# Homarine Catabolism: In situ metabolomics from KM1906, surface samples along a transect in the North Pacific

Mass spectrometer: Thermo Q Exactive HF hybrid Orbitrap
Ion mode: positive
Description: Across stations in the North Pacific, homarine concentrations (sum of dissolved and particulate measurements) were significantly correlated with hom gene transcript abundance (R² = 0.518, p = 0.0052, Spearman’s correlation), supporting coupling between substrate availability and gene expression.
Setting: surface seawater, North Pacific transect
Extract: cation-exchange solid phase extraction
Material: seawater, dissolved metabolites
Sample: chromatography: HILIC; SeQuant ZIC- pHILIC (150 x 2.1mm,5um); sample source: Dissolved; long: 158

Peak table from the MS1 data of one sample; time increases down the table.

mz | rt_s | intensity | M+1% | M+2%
515.163 | 754 | 4.1e4 | - | -
537.146 | 754 | 2.8e4 | - | -
227.082 | 754 | 2.7e4 | - | -
204.979 | 754 | 2.6e4 | - | -
107.061 | 754 | 2.5e4 | - | -
329.979 | 754 | 2.1e4 | - | -
101.080 | 754 | 1.9e4 | - | -
396.395 | 754 | 1.9e4 | - | -
378.111 | 754 | 1.6e4 | - | -
436.343 | 754 | 1.6e4 | - | -
549.170 | 755 | 5.4e4 | - | -
333.039 | 755 | 5.2e4 | - | -
264.007 | 755 | 4.8e4 | - | -
248.030 | 755 | 2.7e4 | - | -
544.214 | 755 | 2.3e4 | - | -
106.066 | 755 | 2.0e4 | - | -
97.065 | 755 | 2.0e4 | - | -
105.034 | 755 | 2.0e4 | - | -
125.082 | 755 | 2.0e4 | - | -
185.118 | 755 | 1.8e4 | - | -
182.997 | 755 | 1.7e4 | - | -
139.050 | 755 | 1.6e4 | - | -
368.049 | 755 | 1.5e4 | - | -
571.152 | 756 | 5.0e4 | - | -
224.015 | 756 | 4.7e4 | - | -
202.033 | 756 | 4.0e4 | - | -
355.021 | 756 | 2.2e4 | - | -
242.025 | 756 | 2.1e4 | - | -
172.133 | 756 | 1.7e4 | - | -
73.085 | 756 | 1.7e4 | - | -
272.987 | 756 | 1.5e4 | - | -
243.060 | 757 | 6.1e4 | - | -
226.048 | 757 | 4.1e4 | - | -
593.134 | 757 | 3.6e4 | - | -
208.050 | 757 | 2.6e4 | - | -
383.010 | 757 | 2.4e4 | - | -
278.212 | 757 | 1.5e4 | - | -
354.099 | 757 | 3.8e4 | - | -
86.097 | 757 | 3.0e4 | - | -
164.136 | 757 | 2.3e4 | - | -
346.066 | 757 | 2.1e4 | - | -
114.067 | 757 | 2.0e4 | - | -
240.070 | 757 | 1.8e4 | - | -
232.114 | 757 | 1.7e4 | - | -
378.936 | 757 | 1.6e4 | - | -
361.028 | 758 | 2.6e4 | - | -
108.081 | 758 | 2.1e4 | - | -
172.025 | 759 | 4.3e4 | - | -
232.969 | 759 | 2.0e4 | - | -
230.248 | 759 | 1.8e4 | - | -
411.000 | 759 | 1.7e4 | - | -
186.953 | 759 | 1.6e4 | - | -
277.098 | 760 | 2.8e4 | - | -
369.135 | 760 | 2.3e4 | - | -
236.039 | 760 | 2.1e4 | - | -
136.062 | 760 | 2.1e4 | - | -
175.054 | 760 | 1.8e4 | - | -
128.144 | 760 | 1.8e4 | - | -
117.066 | 760 | 1.5e4 | - | -
77.039 | 761 | 4.2e4 | - | -
190.057 | 761 | 4.1e4 | - | -
211.097 | 761 | 1.8e4 | - | -
215.989 | 762 | 3.5e4 | - | -
175.027 | 762 | 2.0e4 | - | -
84.081 | 762 | 1.7e4 | - | -
315.013 | 762 | 1.6e4 | - | -
344.941 | 762 | 1.5e4 | - | -
278.969 | 763 | 3.8e4 | - | -
258.021 | 763 | 3.7e4 | - | -
280.003 | 763 | 1.9e4 | - | -
273.986 | 764 | 2.5e4 | - | -
412.942 | 764 | 2.1e4 | - | -
135.067 | 764 | 2.0e4 | - | -
125.082 | 764 | 1.6e4 | - | -
124.041 | 765 | 3.1e4 | - | -
293.031 | 765 | 3.0e4 | - | -
299.943 | 765 | 2.3e4 | - | -
197.009 | 765 | 1.9e4 | - | -
411.057 | 765 | 1.9e4 | - | -
143.011 | 765 | 1.8e4 | - | -
334.090 | 766 | 2.1e4 | - | -
352.909 | 766 | 1.6e4 | - | -
116.127 | 766 | 1.5e4 | - | -
356.881 | 767 | 6.6e4 | - | -
473.898 | 767 | 1.9e4 | - | -
438.829 | 767 | 1.9e4 | - | -
314.147 | 767 | 1.7e4 | - | -
397.020 | 767 | 1.6e4 | - | -
262.901 | 767 | 1.6e4 | - | -
375.117 | 768 | 1.5e4 | - | -
195.122 | 769 | 1.7e4 | - | -
188.128 | 769 | 1.6e4 | - | -
174.113 | 769 | 1.5e4 | - | -
357.880 | 769 | 2.0e4 | - | -
66.035 | 769 | 1.6e4 | - | -
302.882 | 769 | 1.5e4 | - | -
315.921 | 770 | 4.7e4 | - | -
274.910 | 770 | 4.0e4 | - | -
378.863 | 770 | 4.0e4 | - | -
274.894 | 770 | 3.3e4 | - | -
72.045 | 770 | 2.3e4 | - | -
460.855 | 770 | 1.9e4 | - | -
131.163 | 770 | 1.9e4 | - | -
480.862 | 770 | 1.8e4 | - | -
212.033 | 770 | 1.6e4 | - | -
279.903 | 771 | 2.7e4 | - | -
202.934 | 771 | 2.6e4 | - | -
296.918 | 771 | 2.5e4 | - | -
300.977 | 771 | 2.5e4 | - | -
353.906 | 771 | 2.2e4 | - | -
375.888 | 771 | 2.1e4 | - | -
416.848 | 771 | 2.0e4 | - | -
184.920 | 771 | 1.8e4 | - | -
183.161 | 771 | 1.8e4 | - | -
179.011 | 771 | 1.7e4 | - | -
360.852 | 771 | 1.6e4 | - | -
113.060 | 771 | 1.5e4 | - | -
354.994 | 772 | 2.4e4 | - | -
141.091 | 772 | 1.5e4 | - | -
212.936 | 773 | 1.9e4 | - | -
274.937 | 773 | 1.8e4 | - | -
156.077 | 773 | 1.7e4 | - | -
240.919 | 774 | 6.6e4 | - | -
102.067 | 774 | 1.6e4 | - | -
333.056 | 775 | 2.5e4 | - | -
90.056 | 775 | 1.7e4 | - | -
334.944 | 775 | 1.6e4 | - | -
135.067 | 775 | 1.5e4 | - | -
140.959 | 776 | 6.7e4 | - | -
268.894 | 776 | 4.8e4 | - | -
358.877 | 776 | 1.8e4 | - | -
136.076 | 776 | 1.5e4 | - | -
284.295 | 776 | 1.5e4 | - | -
181.011 | 777 | 2.2e4 | - | -
93.045 | 777 | 2.2e4 | - | -
164.930 | 777 | 1.7e4 | - | -
318.028 | 777 | 1.5e4 | - | -
314.887 | 778 | 2.1e4 | - | -
117.139 | 778 | 1.9e4 | - | -
106.053 | 778 | 1.7e4 | - | -
298.909 | 779 | 2.1e4 | - | -
304.937 | 779 | 2.1e4 | - | -
258.917 | 779 | 1.7e4 | - | -
128.107 | 779 | 1.7e4 | - | -
198.950 | 780 | 1.9e4 | - | -
556.843 | 781 | 2.2e4 | - | -
250.892 | 781 | 2.2e4 | - | -
202.144 | 782 | 1.6e4 | - | -
216.160 | 783 | 1.6e4 | - | -
375.938 | 784 | 2.4e4 | - | -
274.937 | 784 | 1.9e4 | - | -
124.051 | 784 | 1.8e4 | - | -
140.082 | 784 | 1.7e4 | - | -
171.102 | 784 | 1.6e4 | - | -
303.904 | 784 | 1.5e4 | - | -
351.938 | 784 | 1.5e4 | - | -
124.041 | 785 | 3.2e4 | - | -
278.995 | 785 | 1.8e4 | - | -
96.958 | 786 | 7.4e4 | - | -
316.955 | 786 | 2.3e4 | - | -
246.099 | 786 | 1.6e4 | - | -
308.886 | 786 | 1.6e4 | - | -
315.987 | 786 | 1.5e4 | - | -
136.950 | 787 | 4.8e4 | - | -
76.076 | 787 | 1.7e4 | - | -
241.060 | 787 | 1.6e4 | - | -
151.097 | 790 | 1.6e4 | - | -
115.076 | 790 | 1.6e4 | - | -
477.869 | 790 | 1.6e4 | - | -
380.859 | 793 | 2.2e4 | - | -
357.099 | 793 | 1.9e4 | - | -
506.853 | 793 | 1.8e4 | - | -
141.091 | 793 | 1.7e4 | - | -
416.374 | 793 | 1.5e4 | - | -
475.894 | 794 | 2.6e4 | 41 | -
227.294 | 794 | 1.7e4 | - | -
470.939 | 794 | 1.7e4 | - | -
163.033 | 794 | 1.5e4 | - | -
186.944 | 795 | 5.2e4 | - | -
321.914 | 795 | 2.9e4 | - | -
479.864 | 795 | 2.4e4 | - | -
124.051 | 795 | 1.9e4 | - | -
77.039 | 798 | 3.6e4 | - | -
179.011 | 798 | 1.8e4 | - | -
191.988 | 798 | 1.8e4 | - | -
141.074 | 798 | 1.9e4 | - | -
398.914 | 799 | 2.3e4 | - | -
362.929 | 799 | 1.6e4 | - | -
322.867 | 800 | 2.0e4 | - | -
218.896 | 800 | 1.7e4 | - | -
66.035 | 801 | 1.7e4 | - | -
402.884 | 803 | 3.9e4 | - | -
139.988 | 803 | 1.9e4 | - | -
473.898 | 804 | 1.7e4 | - | -
124.004 | 805 | 1.5e4 | - | -
440.907 | 806 | 1.8e4 | - | -
318.028 | 806 | 1.5e4 | - | -
421.873 | 807 | 1.7e4 | - | -
106.087 | 808 | 6.0e4 | - | -
85.052 | 808 | 4.9e4 | - | -
60.058 | 808 | 4.1e4 | - | -
397.916 | 808 | 3.1e4 | - | -
304.900 | 808 | 2.9e4 | - | -
136.062 | 808 | 2.2e4 | - | -
128.082 | 808 | 2.1e4 | - | -
244.947 | 808 | 1.9e4 | - | -
182.027 | 808 | 1.8e4 | - | -
127.087 | 808 | 1.7e4 | - | -
144.081 | 808 | 1.6e4 | - | -
353.936 | 808 | 1.5e4 | - | -
98.061 | 808 | 1.5e4 | - | -
399.891 | 809 | 5.3e4 | - | -
96.056 | 809 | 5.1e4 | - | -
69.045 | 809 | 3.1e4 | - | -
452.881 | 809 | 3.0e4 | - | -
107.061 | 809 | 2.6e4 | - | -
86.097 | 809 | 2.0e4 | - | -
73.040 | 809 | 1.6e4 | - | -
113.060 | 809 | 1.5e4 | - | -
143.011 | 809 | 1.5e4 | - | -
422.870 | 810 | 5.0e4 | - | -
200.983 | 810 | 4.6e4 | - | -
222.965 | 810 | 3.9e4 | - | -
120.056 | 810 | 3.3e4 | - | -
280.911 | 810 | 1.8e4 | - | -
211.097 | 810 | 1.8e4 | - | -
399.028 | 810 | 1.6e4 | - | -
416.862 | 810 | 1.5e4 | - | -
241.059 | 810 | 1.5e4 | - | -
382.877 | 811 | 6.0e4 | - | -
395.920 | 811 | 3.0e4 | - | -
179.064 | 812 | 2.2e4 | - | -
246.099 | 812 | 1.5e4 | - | -
367.958 | 812 | 1.5e4 | - | -
375.117 | 813 | 1.7e4 | - | -
109.077 | 813 | 1.7e4 | - | -
314.147 | 813 | 1.6e4 | - | -
106.066 | 813 | 1.6e4 | - | -
212.165 | 813 | 1.6e4 | - | -
322.910 | 813 | 7.1e4 | - | -
474.894 | 813 | 6.8e4 | - | -
120.973 | 813 | 4.1e4 | - | -
502.882 | 813 | 1.8e4 | - | -
174.113 | 813 | 1.6e4 | - | -
185.117 | 813 | 1.5e4 | - | -
304.249 | 814 | 1.8e4 | - | -
140.107 | 814 | 1.7e4 | - | -
522.872 | 814 | 1.7e4 | - | -
128.144 | 814 | 1.5e4 | - | -
141.091 | 814 | 1.5e4 | - | -
482.837 | 815 | 2.1e4 | - | -
218.009 | 815 | 1.9e4 | - | -
110.061 | 815 | 1.7e4 | - | -
140.021 | 816 | 3.3e4 | - | -
171.960 | 816 | 1.7e4 | - | -
484.871 | 816 | 1.5e4 | - | -
391.961 | 817 | 7.0e4 | 30 | -
469.939 | 817 | 3.6e4 | - | -
383.877 | 817 | 1.7e4 | - | -
230.248 | 817 | 1.6e4 | - | -
390.965 | 818 | 2.3e4 | - | -
73.077 | 818 | 1.6e4 | - | -
66.035 | 818 | 1.6e4 | - | -
457.880 | 819 | 2.2e4 | - | -
480.862 | 819 | 1.7e4 | - | -
242.908 | 819 | 1.6e4 | - | -
124.042 | 821 | 2.5e4 | - | -
179.011 | 822 | 2.0e4 | - | -
141.074 | 822 | 1.9e4 | - | -
404.859 | 822 | 1.8e4 | - | -
476.891 | 822 | 1.6e4 | - | -
193.095 | 822 | 1.6e4 | - | -
175.054 | 822 | 1.5e4 | - | -
97.065 | 823 | 1.6e4 | - | -
374.904 | 823 | 1.6e4 | - | -
71.050 | 823 | 1.5e4 | - | -
99.067 | 823 | 1.5e4 | - | -
226.937 | 824 | 1.6e4 | - | -
140.107 | 826 | 1.7e4 | - | -
208.128 | 826 | 1.6e4 | - | -
212.033 | 826 | 1.5e4 | - | -
60.058 | 827 | 3.2e4 | - | -
84.058 | 827 | 2.3e4 | - | -
227.292 | 827 | 1.7e4 | - | -
102.067 | 827 | 1.7e4 | - | -
115.076 | 828 | 1.5e4 | - | -
188.128 | 829 | 1.8e4 | - | -
178.123 | 829 | 1.7e4 | - | -
284.295 | 829 | 1.5e4 | - | -
256.166 | 829 | 1.5e4 | - | -
421.873 | 829 | 1.5e4 | - | -
82.053 | 830 | 2.3e4 | - | -
153.077 | 830 | 1.8e4 | - | -
506.853 | 830 | 1.5e4 | - | -
344.893 | 831 | 2.1e4 | - | -
128.144 | 831 | 1.5e4 | - | -
166.050 | 833 | 1.6e4 | - | -
109.077 | 833 | 1.6e4 | - | -
420.930 | 834 | 1.6e4 | - | -
112.087 | 834 | 1.6e4 | - | -
270.041 | 836 | 3.4e4 | - | -
262.939 | 836 | 2.4e4 | - | -
340.349 | 836 | 1.5e4 | - | -
170.154 | 837 | 1.6e4 | - | -
304.937 | 837 | 1.5e4 | - | -
308.940 | 838 | 4.3e4 | - | -
286.958 | 838 | 3.4e4 | - | -
321.967 | 838 | 3.4e4 | - | -
309.974 | 838 | 2.7e4 | - | -
318.939 | 839 | 3.9e4 | - | -
364.028 | 839 | 3.6e4 | - | -
387.939 | 839 | 3.0e4 | - | -
524.905 | 839 | 2.1e4 | - | -
246.099 | 839 | 1.8e4 | - | -
358.202 | 839 | 1.6e4 | - | -
318.028 | 839 | 1.6e4 | - | -
175.054 | 839 | 1.5e4 | - | -
130.061 | 839 | 1.5e4 | - | -
470.940 | 840 | 4.3e4 | - | -
642.875 | 840 | 1.7e4 | - | -
362.994 | 840 | 1.7e4 | - | -
414.930 | 840 | 1.6e4 | - | -
542.915 | 841 | 2.1e4 | - | -
313.984 | 841 | 2.0e4 | - | -
353.936 | 841 | 1.7e4 | - | -
194.988 | 842 | 2.0e4 | - | -
362.929 | 843 | 2.0e4 | - | -
602.882 | 843 | 2.0e4 | - | -
299.943 | 843 | 1.5e4 | - | -
244.933 | 844 | 2.3e4 | - | -
364.935 | 844 | 2.0e4 | - | -
127.087 | 844 | 1.6e4 | - | -
383.877 | 844 | 1.5e4 | - | -
220.926 | 845 | 3.3e4 | - | -
86.097 | 845 | 1.5e4 | - | -
440.906 | 846 | 1.7e4 | - | -
404.859 | 847 | 1.8e4 | - | -
228.105 | 847 | 1.7e4 | - | -
142.948 | 848 | 4.3e4 | - | -
164.930 | 850 | 2.6e4 | - | -
208.935 | 850 | 1.7e4 | - | -
185.154 | 850 | 1.5e4 | - | -
447.348 | 850 | 1.5e4 | - | -
128.144 | 850 | 1.5e4 | - | -
121.029 | 850 | 1.5e4 | - | -
172.097 | 851 | 1.8e4 | - | -
156.949 | 853 | 4.2e4 | - | -
124.041 | 853 | 2.5e4 | - | -
196.941 | 853 | 2.4e4 | - | -
166.050 | 853 | 1.9e4 | - | -
139.076 | 853 | 1.9e4 | - | -
193.002 | 853 | 1.8e4 | - | -
398.913 | 853 | 1.8e4 | - | -
73.077 | 853 | 1.7e4 | - | -
139.050 | 853 | 1.5e4 | - | -
134.967 | 854 | 4.6e4 | - | -
144.081 | 854 | 2.0e4 | - | -
107.061 | 854 | 1.6e4 | - | -
127.075 | 854 | 1.6e4 | - | -
338.886 | 855 | 2.1e4 | - | -
73.040 | 855 | 1.5e4 | - | -
340.349 | 855 | 1.5e4 | - | -
456.884 | 856 | 2.5e4 | - | -
360.868 | 856 | 1.9e4 | - | -
98.061 | 856 | 1.5e4 | - | -
204.913 | 856 | 7.3e4 | - | -
239.923 | 856 | 5.4e4 | - | -
420.878 | 856 | 4.1e4 | - | -
270.885 | 856 | 2.6e4 | - | -
238.889 | 856 | 2.0e4 | - | -
342.900 | 856 | 2.0e4 | - | -
198.896 | 856 | 1.7e4 | - | -
520.837 | 856 | 1.7e4 | - | -
276.898 | 856 | 1.6e4 | - | -
289.249 | 856 | 1.6e4 | - | -
498.856 | 857 | 4.5e4 | - | -
224.979 | 857 | 3.9e4 | - | -
378.905 | 857 | 3.1e4 | - | -
223.945 | 857 | 2.6e4 | - | -
360.906 | 857 | 1.8e4 | - | -
576.833 | 857 | 1.7e4 | - | -
369.135 | 857 | 1.5e4 | - | -
540.827 | 857 | 1.5e4 | - | -
199.930 | 857 | 1.5e4 | - | -
205.947 | 857 | 1.5e4 | - | -
281.983 | 857 | 1.5e4 | - | -
180.895 | 858 | 4.2e4 | - | -
306.852 | 858 | 3.7e4 | - | -
166.917 | 858 | 1.8e4 | - | -
217.941 | 858 | 1.5e4 | - | -
184.949 | 859 | 2.2e4 | - | -
354.027 | 859 | 1.7e4 | - | -
218.975 | 860 | 6.4e4 | - | -
338.924 | 860 | 4.7e4 | - | -
297.898 | 860 | 3.8e4 | - | -
404.819 | 860 | 3.7e4 | - | -
244.024 | 860 | 3.6e4 | - | -
158.913 | 860 | 3.4e4 | - | -
319.880 | 860 | 3.2e4 | - | -
405.914 | 860 | 2.9e4 | - | -
